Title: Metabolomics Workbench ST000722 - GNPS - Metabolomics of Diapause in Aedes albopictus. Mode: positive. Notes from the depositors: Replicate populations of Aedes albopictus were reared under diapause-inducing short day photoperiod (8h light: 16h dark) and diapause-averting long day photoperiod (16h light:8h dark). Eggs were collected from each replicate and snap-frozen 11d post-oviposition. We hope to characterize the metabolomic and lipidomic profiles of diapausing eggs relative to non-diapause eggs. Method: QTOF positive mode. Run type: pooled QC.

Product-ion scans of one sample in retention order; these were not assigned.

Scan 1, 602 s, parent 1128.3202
1128.3145:100 429.0887:15 355.0689:14 281.0508:6 1111.2902:5 503.1066:5 221.0841:4 341.0165:3 295.1029:2 577.1281:2 415.0354:2 369.1211:1 207.0308:1 651.1456:1

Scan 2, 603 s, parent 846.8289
575.5007:100 547.4695:79 829.7272:25 237.2199:7 577.0732:6 311.2575:5 265.2514:5 573.4872:4 844.0567:4 339.2891:3 577.4353:3 549.4910:3 576.5065:3 573.6756:3

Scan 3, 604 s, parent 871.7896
550.4909:100 549.4875:64 600.5060:44 854.7314:43 598.4916:36 599.5026:19 576.5066:17 597.4881:16 572.4766:14 574.4900:11 575.4989:10 287.2360:10 313.2714:8 311.2576:7

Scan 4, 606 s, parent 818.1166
547.4666:100 575.5012:23 519.4392:10 577.5197:7 549.4816:5 545.4526:3 576.4882:2 521.4641:2

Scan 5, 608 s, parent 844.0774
573.4868:100 547.4680:54 575.5056:19 601.5145:16 545.4544:14 571.4666:12 808.8082:12 790.7864:12 603.5431:10 549.4812:9 827.7349:8 827.6964:7 826.7901:7 577.5208:6

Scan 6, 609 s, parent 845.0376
573.4874:100 547.4683:52 827.7139:15 575.5026:14 601.5189:12 545.4540:12 603.5313:9 571.4724:7 549.4858:7 577.5183:5 523.4733:3 574.4880:3

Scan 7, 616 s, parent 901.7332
602.5210:100 884.7751:73 601.5140:73 604.5359:67 603.5302:50 600.5068:24 605.5413:16 606.5428:11 599.5035:6 866.7626:6 597.8660:6 629.5413:4 630.5454:4 577.5110:4

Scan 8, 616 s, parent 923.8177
578.5229:100 577.5193:62 624.5051:50 604.5368:46 906.7662:42 650.5215:30 603.5330:25 623.5043:23 602.5236:16 649.5200:11 601.5190:8 311.2361:7 339.2905:7 622.4919:7

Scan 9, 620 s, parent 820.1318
549.4872:100 547.4725:63 548.4788:28 577.5330:12 521.4594:9 519.4544:3 576.5046:3 521.4352:3 575.5031:3 803.7222:2 577.4923:2 311.2527:2

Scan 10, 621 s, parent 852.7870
852.7842:100 579.5215:28 578.5150:26 580.5286:19 577.5098:17 552.4977:16 551.4935:14 581.5316:13 553.5016:10 550.4879:7 576.5067:6 835.7569:2 549.4832:2 554.5120:2

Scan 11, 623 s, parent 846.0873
575.5020:100 547.4740:46 573.4896:21 574.4906:20 549.4872:10 548.4738:8 829.7232:5 603.5338:4 591.5358:2

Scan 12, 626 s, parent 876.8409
577.5097:100 576.5065:97 605.5416:70 603.5286:65 604.5385:62 575.5023:57 602.5237:48 579.5259:48 578.5222:47 859.7692:34 601.5200:15 574.4922:15 873.9997:5 841.7603:5
